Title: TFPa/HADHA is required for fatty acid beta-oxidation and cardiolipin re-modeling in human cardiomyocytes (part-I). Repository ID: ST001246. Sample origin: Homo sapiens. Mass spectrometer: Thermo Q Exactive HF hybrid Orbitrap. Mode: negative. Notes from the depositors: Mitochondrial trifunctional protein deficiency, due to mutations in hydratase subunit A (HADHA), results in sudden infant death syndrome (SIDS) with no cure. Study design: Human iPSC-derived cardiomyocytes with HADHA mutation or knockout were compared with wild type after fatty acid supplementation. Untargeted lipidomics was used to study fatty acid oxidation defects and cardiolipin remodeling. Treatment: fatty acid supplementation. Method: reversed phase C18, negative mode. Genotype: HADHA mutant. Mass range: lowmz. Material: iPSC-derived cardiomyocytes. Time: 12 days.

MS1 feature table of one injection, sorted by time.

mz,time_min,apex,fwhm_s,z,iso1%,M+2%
538.976,0.42,7.6e5,1,-,-,-
358.151,0.42,6.6e5,2,-,-,-
362.081,0.42,6.0e5,1,-,-,-
194.988,0.42,6.0e5,3,-,-,-
228.064,0.42,5.0e5,3,-,-,-
280.078,0.42,4.6e5,1,-,-,-
344.979,0.42,4.2e5,3,-,-,-
203.032,0.42,2.9e5,1,-,-,-
263.097,0.42,2.7e5,1,-,-,-
228.050,0.42,2.5e5,3,-,-,-
253.106,0.42,1.1e6,2,-,-,-
232.975,0.42,8.1e5,2,-,-,-
292.966,0.42,3.9e5,3,-,-,-
158.938,0.42,3.7e5,3,-,-,-
335.109,0.42,1.2e5,2,-,-,-
185.118,0.43,7.8e5,3,-,-,-
131.045,0.43,3.7e5,4,-,-,-
233.002,0.43,1.6e5,5,-,-,-
130.943,0.44,1.1e6,2,-,-,-
116.933,0.44,4.7e5,9,-,-,-
246.075,0.44,3.7e5,3,-,-,-
263.013,0.44,2.9e5,2,-,-,-
258.080,0.44,2.9e5,2,-,-,-
297.134,0.44,2.7e5,2,-,-,-
146.024,0.44,2.4e5,5,-,-,-
172.022,0.44,2.4e5,3,-,-,-
198.059,0.44,2.2e5,4,-,-,-
337.202,0.44,2.1e5,1,-,-,-
115.920,0.44,7.3e5,3,-,-,-
166.050,0.44,6.2e5,3,-,-,-
259.097,0.44,4.6e5,3,-,-,-
101.933,0.44,4.3e5,3,-,-,-
173.118,0.44,2.8e5,3,-,-,-
365.139,0.44,2.5e5,4,-,-,-
187.133,0.44,1.7e5,2,-,-,-
319.133,0.44,1.6e5,3,-,-,-
102.931,0.44,1.6e5,2,-,-,-
110.035,0.44,1.6e5,2,-,-,-
244.044,0.45,9.9e5,2,-,-,-
229.087,0.45,7.3e5,4,-,-,-
203.082,0.45,7.1e5,4,-,-,-
174.055,0.45,6.8e5,3,-,-,-
199.133,0.45,5.4e5,4,-,-,-
243.179,0.45,3.6e5,3,-,-,-
232.059,0.45,3.5e5,2,-,-,-
135.044,0.45,3.0e5,4,-,-,-
172.040,0.45,2.8e5,3,-,-,-
262.976,0.45,2.8e5,5,-,-,-
277.123,0.45,2.7e5,2,-,-,-
181.050,0.45,2.7e5,4,-,-,-
281.978,0.45,2.2e5,2,-,-,-
136.051,0.45,2.2e5,6,-,-,-
221.118,0.45,2.0e5,3,-,-,-
360.953,0.45,1.9e5,3,-,-,-
330.976,0.45,1.8e5,2,-,-,-
299.114,0.45,1.2e5,2,-,-,-
212.021,0.46,4.2e5,4,-,-,-
123.044,0.46,3.7e5,3,-,-,-
115.075,0.46,2.9e5,3,-,-,-
159.067,0.46,2.4e5,160,-,-,-
212.056,0.46,2.2e5,10,-,-,-
123.019,0.46,1.4e5,8,-,-,-
395.150,0.46,1.2e5,2,-,-,-
343.140,0.46,1.2e5,3,-,-,-
122.024,0.46,1.2e5,6,-,-,-
163.033,0.47,6.5e5,3,-,-,-
131.060,0.47,3.8e5,2,-,-,-
215.128,0.47,1.3e5,7,-,-,-
141.091,0.47,3.8e5,3,-,-,-
128.958,0.47,2.4e5,5,-,-,-
198.040,0.47,1.9e5,3,-,-,-
335.129,0.47,1.9e5,3,-,-,-
388.271,0.47,1.5e5,3,-,-,-
151.039,0.48,1.1e6,4,1,10,-
138.019,0.48,7.2e5,3,-,-,-
129.091,0.48,3.9e5,2,-,-,-
132.056,0.48,3.4e5,16,-,-,-
293.176,0.48,3.1e5,3,-,-,-
129.975,0.48,2.8e5,5,-,-,-
213.149,0.48,2.7e5,3,-,-,-
372.239,0.48,2.6e5,2,-,-,-
270.208,0.48,2.2e5,2,-,-,-
374.255,0.48,2.1e5,3,-,-,-
153.091,0.48,2.1e5,2,-,-,-
388.234,0.48,2.0e5,2,-,-,-
386.255,0.48,1.6e5,2,-,-,-
211.230,0.48,1.2e5,5,-,-,-
118.040,0.49,5.3e5,8,-,-,-
164.046,0.49,5.3e5,8,-,-,-
166.978,0.49,4.1e5,2,-,-,-
134.035,0.49,3.0e5,179,-,-,-
122.035,0.49,2.7e5,27,-,-,-
254.912,0.49,2.6e5,2,-,-,-
181.973,0.49,2.2e5,2,-,-,-
178.061,0.49,2.0e5,9,-,-,-
256.910,0.49,1.3e5,1,-,-,-
150.001,0.50,5.0e5,2,-,-,-
199.076,0.50,2.2e5,2,-,-,-
250.956,0.50,1.6e5,2,-,-,-
156.056,0.50,1.6e5,144,-,-,-
181.086,0.50,1.1e5,3,-,-,-
433.141,0.50,1.0e6,2,1,23,-
239.129,0.50,8.9e5,2,-,-,-
155.107,0.50,6.6e5,2,-,-,-
250.048,0.50,3.0e5,2,-,-,-
195.138,0.50,2.0e5,1,-,-,-
144.019,0.50,1.5e5,6,-,-,-
171.138,0.50,1.2e5,2,-,-,-
152.034,0.51,2.1e5,3,-,-,-
167.107,0.51,1.8e5,2,-,-,-
215.165,0.51,1.5e5,2,-,-,-
114.935,0.53,4.5e5,31,-,-,-
160.934,0.53,2.2e5,5,-,-,-
436.230,0.53,1.2e5,2,-,-,-
365.118,0.54,4.2e5,3,1,31,-
266.989,0.54,2.4e5,2,-,-,-
368.246,0.54,1.3e5,5,-,-,-
160.051,0.54,1.2e5,4,-,-,-
402.261,0.54,4.2e5,2,-,-,-
375.241,0.54,2.3e5,2,-,-,-
194.905,0.54,2.1e5,5,-,-,-
165.055,0.54,2.0e5,2,-,-,-
171.946,0.54,1.6e5,4,-,-,-
185.111,0.55,5.0e5,2,-,-,-
158.938,0.55,3.8e5,15,-,-,-
143.990,0.55,2.1e5,11,-,-,-
299.132,0.56,1.5e5,2,-,-,-
306.208,0.56,1.4e5,4,-,-,-
123.901,0.56,1.3e5,6,-,-,-
372.276,0.57,3.4e5,4,1,28,-
241.181,0.57,3.3e5,3,-,-,-
367.213,0.57,2.3e5,3,-,-,-
394.263,0.57,1.6e5,7,-,-,-
289.087,0.57,1.5e5,2,-,-,-
358.260,0.57,1.4e5,2,-,-,-
348.231,0.57,1.3e5,3,-,-,-
321.207,0.57,1.1e5,4,-,-,-
381.228,0.57,4.5e5,2,1,22,-
122.035,0.57,2.2e5,6,-,-,-
388.271,0.57,1.8e5,4,1,22,-
283.969,0.57,1.6e5,5,-,-,-
108.019,0.57,1.5e5,16,-,-,-
364.226,0.58,1.2e5,3,-,-,-
273.092,0.59,4.2e5,2,1,19,-
117.927,0.60,3.2e5,27,-,-,-
223.170,0.60,1.8e5,2,-,-,-
265.148,0.60,8.8e5,2,-,-,-
239.059,0.60,6.6e5,2,-,-,-
212.016,0.60,6.0e5,2,-,-,-
297.153,0.60,5.6e5,3,1,15,-
132.029,0.60,1.7e5,14,-,-,-
223.028,0.60,1.5e5,2,-,-,-
199.170,0.61,5.2e5,2,-,-,-
370.260,0.61,3.0e5,5,-,-,-
534.228,0.62,8.1e5,2,1,35,12
410.222,0.62,7.4e5,2,1,20,32
212.132,0.62,6.6e5,8,1,10,-
356.244,0.62,1.7e5,5,-,-,-
114.933,0.62,1.4e5,16,-,-,-
183.138,0.63,7.7e5,4,-,-,-
492.181,0.63,2.6e5,2,1,28,-
243.196,0.63,3.2e5,2,-,-,-
368.245,0.64,1.9e5,4,-,-,-
168.027,0.64,1.2e5,8,-,-,-
134.894,0.65,8.7e5,4,-,-,-
118.923,0.65,2.2e5,22,-,-,-
116.933,0.66,1.9e5,10,-,-,-
365.118,0.66,1.3e5,3,-,-,-
473.218,0.66,1.9e5,2,-,-,-
328.249,0.68,1.9e5,3,-,-,-
528.178,0.68,1.4e5,1,-,-,-
143.915,0.69,9.2e5,21,-,-,-
428.302,0.69,5.5e5,2,1,31,-
414.286,0.69,2.2e5,2,-,-,-
368.281,0.69,2.0e5,2,-,-,-
221.154,0.69,1.4e5,2,-,-,-
369.127,0.69,1.3e5,2,-,-,-
127.000,0.70,7.1e5,6,-,-,-
396.146,0.70,1.1e5,2,-,-,-
472.328,0.70,2.9e5,2,-,-,-
134.894,0.71,1.1e6,6,-,-,-
374.291,0.71,5.8e5,4,1,23,-
136.891,0.71,4.1e5,21,-,-,-
360.276,0.71,2.0e5,3,-,-,-
350.247,0.71,1.8e5,3,-,-,-
144.915,0.71,1.3e5,38,-,-,-
299.180,0.72,1.1e6,2,-,-,-
295.228,0.72,6.7e5,2,-,-,-
269.212,0.72,6.6e5,3,1,11,-
135.894,0.72,1.4e5,8,-,-,-
293.179,0.73,1.1e6,2,-,-,-
430.317,0.73,9.8e5,1,-,-,-
342.265,0.73,9.1e5,1,-,-,-
372.276,0.73,8.9e5,2,1,16,-
292.228,0.73,8.1e5,1,-,-,-
197.154,0.73,7.5e5,2,-,-,-
251.202,0.73,7.4e5,2,-,-,-
338.234,0.73,7.3e5,1,-,-,-
330.221,0.73,6.5e5,2,1,18,-
197.097,0.73,6.5e5,2,-,-,-
132.019,0.73,5.5e5,11,-,-,-
297.244,0.73,5.2e5,2,-,-,-
358.260,0.73,4.0e5,2,-,-,-
348.231,0.73,2.6e5,1,-,-,-
293.212,0.73,2.1e5,2,-,-,-
294.244,0.73,1.8e5,2,-,-,-
388.271,0.73,1.3e5,1,-,-,-
153.868,0.73,1.3e5,2,-,-,-
375.250,0.73,1.2e5,1,-,-,-
223.170,0.73,7.5e5,2,1,16,-
118.040,0.73,5.1e5,11,-,-,-
255.139,0.73,4.0e5,2,-,-,-
142.040,0.73,1.9e5,20,-,-,-
199.170,0.73,1.3e5,3,-,-,-
139.039,0.74,2.8e5,3,-,-,-
331.268,0.74,1.4e5,5,-,-,-
130.040,0.76,4.3e5,23,-,-,-
134.893,0.76,9.1e5,3,-,-,-
116.971,0.77,2.2e5,28,-,-,-
127.000,0.79,7.7e5,2,1,4,-
119.946,0.79,4.8e5,4,-,-,-
143.990,0.79,2.0e5,10,-,-,-
122.035,0.79,2.3e5,12,-,-,-
121.943,0.79,1.6e5,14,-,-,-
171.910,0.80,1.4e5,38,-,-,-
127.000,0.81,7.3e5,6,-,-,-
340.249,0.81,1.5e5,4,-,-,-
212.052,0.83,1.1e5,3,-,-,-
352.249,0.83,2.7e5,6,-,-,-
292.228,0.83,1.4e5,4,-,-,-
212.134,0.84,5.1e5,5,-,-,-
227.201,0.86,5.6e5,4,1,16,-
212.927,0.86,1.5e5,5,-,-,-
211.227,0.86,1.5e5,5,-,-,-
325.184,0.86,4.5e5,6,1,21,-
430.317,0.86,1.6e5,4,1,34,-
162.838,0.86,1.5e5,27,-,-,-
271.228,0.87,1.8e5,6,-,-,-
212.015,0.88,4.8e5,7,-,-,-
118.040,0.88,4.7e5,10,-,-,-
160.841,0.88,1.7e5,31,-,-,-
208.352,0.89,1.3e5,3,-,-,-
215.896,0.89,1.2e5,7,-,-,-
342.265,0.90,5.2e5,8,1,21,-
277.217,0.90,1.4e5,5,-,-,-
127.000,0.91,6.7e5,5,-,-,-
134.894,0.92,9.0e5,11,-,-,-
388.156,0.92,1.9e5,6,1,33,-
273.092,0.93,2.2e5,4,-,-,-
332.236,0.93,1.2e5,6,-,-,-
199.170,0.94,9.8e5,6,1,15,-
357.284,0.94,3.5e5,8,1,20,-
348.231,0.94,1.3e5,5,-,-,-
211.229,0.94,1.2e5,4,-,-,-
212.130,0.95,6.7e5,12,-,-,-
372.276,0.96,8.6e5,7,1,23,-
456.334,0.96,7.3e5,5,1,30,4
353.212,0.96,3.6e5,6,-,-,-
212.127,0.96,3.2e5,2,-,-,-
358.260,0.96,2.6e5,7,1,19,-
122.035,0.96,2.4e5,8,-,-,-
442.318,0.96,2.3e5,6,1,24,-
483.356,0.96,1.6e5,5,-,-,-
396.312,0.96,1.4e5,5,-,-,-
249.186,0.97,3.3e5,6,1,19,-
127.000,0.98,6.7e5,3,-,-,-
212.021,0.98,4.7e5,7,-,-,-
217.003,0.98,4.9e5,159,-,-,-
480.381,0.99,1.7e5,6,-,-,-
116.933,0.99,1.5e5,5,-,-,-
466.365,0.99,1.4e5,6,1,42,-
340.249,1.00,2.3e5,7,-,-,-
354.265,1.01,6.6e5,7,-,-,-
339.200,1.01,5.4e5,7,1,19,-
233.154,1.01,3.7e5,4,1,23,-
297.243,1.01,3.3e5,6,1,29,-
500.360,1.01,2.0e5,5,1,30,-
294.244,1.02,1.5e5,10,-,-,-
355.268,1.03,1.6e5,7,-,-,-
500.279,1.04,2.9e5,5,-,-,-
121.040,1.04,2.1e5,50,-,-,-
509.289,1.04,1.6e5,4,1,20,-
116.933,1.04,1.4e5,3,-,-,-
132.019,1.05,4.5e5,3,-,-,-
303.233,1.06,3.4e5,5,1,28,-
127.000,1.07,6.8e5,3,-,-,-
118.040,1.07,4.7e5,4,-,-,-
506.349,1.07,1.4e5,5,1,41,-
225.186,1.07,1.1e6,5,1,14,-
212.132,1.07,7.3e5,21,-,-,-
279.233,1.07,3.7e5,9,1,27,-
482.349,1.07,1.7e5,5,-,-,-
212.015,1.08,5.4e5,6,-,-,-
181.009,1.09,1.3e5,22,-,-,-
212.052,1.09,1.3e5,13,-,-,-
250.145,1.10,5.8e5,4,1,21,-
143.990,1.11,1.6e5,16,-,-,-
246.981,1.11,1.6e5,26,-,-,-
212.128,1.12,4.0e5,4,-,-,-
119.946,1.12,4.0e5,19,-,-,-
212.135,1.12,2.5e5,4,-,-,-
212.015,1.15,5.4e5,2,1,13,4
213.186,1.16,2.3e5,5,-,-,-
112.984,1.16,1.8e5,12,-,-,-
528.273,1.17,9.3e5,4,1,27,-
132.019,1.18,5.0e5,6,-,-,-
614.270,1.18,1.3e5,3,-,-,-
127.000,1.19,6.6e5,6,-,-,-
486.260,1.19,2.0e5,4,-,-,-
604.241,1.20,1.6e5,4,-,-,-
115.920,1.21,6.4e5,40,-,-,-
546.282,1.21,6.2e5,4,1,30,-
522.237,1.21,4.1e5,4,1,26,32
532.266,1.21,2.9e5,4,1,24,-
549.256,1.21,2.8e5,4,1,27,-
628.285,1.21,1.9e5,5,1,46,-
135.894,1.21,1.3e5,6,-,-,-
116.069,1.21,1.2e5,4,-,-,-
134.894,1.21,9.3e5,16,-,-,-
554.347,1.21,3.6e5,4,1,30,-
118.003,1.21,2.0e5,38,-,-,-
431.193,1.21,1.9e5,13,1,37,-
540.331,1.21,1.4e5,4,-,-,-
116.933,1.21,1.4e5,6,-,-,-
450.167,1.21,1.3e5,4,-,-,-
118.040,1.22,4.7e5,7,-,-,-
212.016,1.24,5.5e5,2,-,-,-
305.249,1.24,1.7e5,3,-,-,-
106.040,1.25,5.5e5,12,-,-,-
120.056,1.25,4.9e5,82,-,-,-
130.040,1.25,4.5e5,4,-,-,-
252.205,1.25,1.5e5,4,-,-,-
165.040,1.26,1.6e5,6,-,-,-
131.035,1.26,1.3e5,16,-,-,-
251.202,1.27,7.6e5,4,-,-,-
327.254,1.27,6.8e5,5,1,21,-
356.281,1.27,1.4e5,6,-,-,-
540.352,1.27,1.3e5,4,1,21,-
444.333,1.28,4.9e5,3,1,25,-
301.160,1.28,4.3e5,4,1,24,-
122.035,1.28,3.2e5,20,-,-,-
344.281,1.28,2.7e5,4,1,31,-
526.336,1.28,1.5e5,4,-,-,-
398.328,1.29,2.6e5,4,1,23,-
215.900,1.30,1.2e5,3,-,-,-
212.093,1.31,2.1e5,4,-,-,-
299.202,1.32,3.3e5,3,1,29,-
119.024,1.32,2.3e5,4,-,-,-
530.302,1.32,2.2e5,4,-,-,-
116.933,1.32,1.5e5,2,-,-,-
208.352,1.32,1.2e5,4,-,-,-
127.000,1.32,7.6e5,11,1,3,-
301.217,1.32,4.1e5,4,1,24,-
211.230,1.32,1.3e5,4,-,-,-
212.926,1.33,1.5e5,5,-,-,-
540.331,1.34,7.0e5,4,1,27,-
106.040,1.34,5.8e5,60,-,-,-
107.024,1.34,2.3e5,94,-,-,-
211.227,1.34,1.3e5,7,-,-,-
135.894,1.34,1.2e5,4,-,-,-
115.029,1.35,1.2e5,24,-,-,-
599.321,1.36,6.4e5,4,1,27,10
452.279,1.36,3.4e5,4,1,24,-
580.362,1.36,2.4e5,4,1,35,-
116.933,1.36,2.1e5,5,-,-,-
299.259,1.36,1.4e5,5,-,-,-
123.901,1.36,1.3e5,5,-,-,-
305.249,1.38,3.1e5,4,1,28,-
508.365,1.38,1.6e5,4,1,20,-
478.294,1.38,1.5e5,4,-,-,-
417.244,1.38,1.2e5,4,-,-,-
212.130,1.38,6.9e5,4,-,-,-
524.300,1.38,1.9e5,7,-,-,-
266.179,1.38,1.4e5,5,-,-,-
212.016,1.40,7.4e5,7,-,-,-
118.040,1.40,4.5e5,4,-,-,-
212.048,1.40,1.1e5,5,-,-,-
132.056,1.42,3.7e5,226,-,-,-
552.352,1.42,2.2e5,4,1,31,-
470.349,1.42,8.8e5,4,1,27,3
424.344,1.42,3.3e5,4,1,33,-
528.309,1.42,2.5e5,4,1,30,-
489.278,1.42,2.1e5,3,1,31,-
212.056,1.43,2.3e5,12,-,-,-
105.045,1.43,1.3e5,53,-,-,-
127.000,1.44,7.2e5,6,-,-,-
132.019,1.44,5.0e5,4,-,-,-
122.035,1.44,2.6e5,11,-,-,-
566.368,1.44,1.8e5,4,-,-,-
278.221,1.44,1.4e5,4,-,-,-
212.097,1.44,1.3e5,7,-,-,-
109.040,1.44,3.9e5,116,-,-,-
344.135,1.44,1.2e5,3,-,-,-
118.040,1.45,4.9e5,6,1,6,-
212.052,1.46,1.7e5,7,-,-,-
277.217,1.47,7.7e5,4,-,-,-
186.113,1.47,6.7e5,4,1,11,-
142.040,1.47,2.1e5,48,-,-,-
146.024,1.47,1.3e5,40,-,-,-
580.362,1.47,4.4e5,4,1,34,-
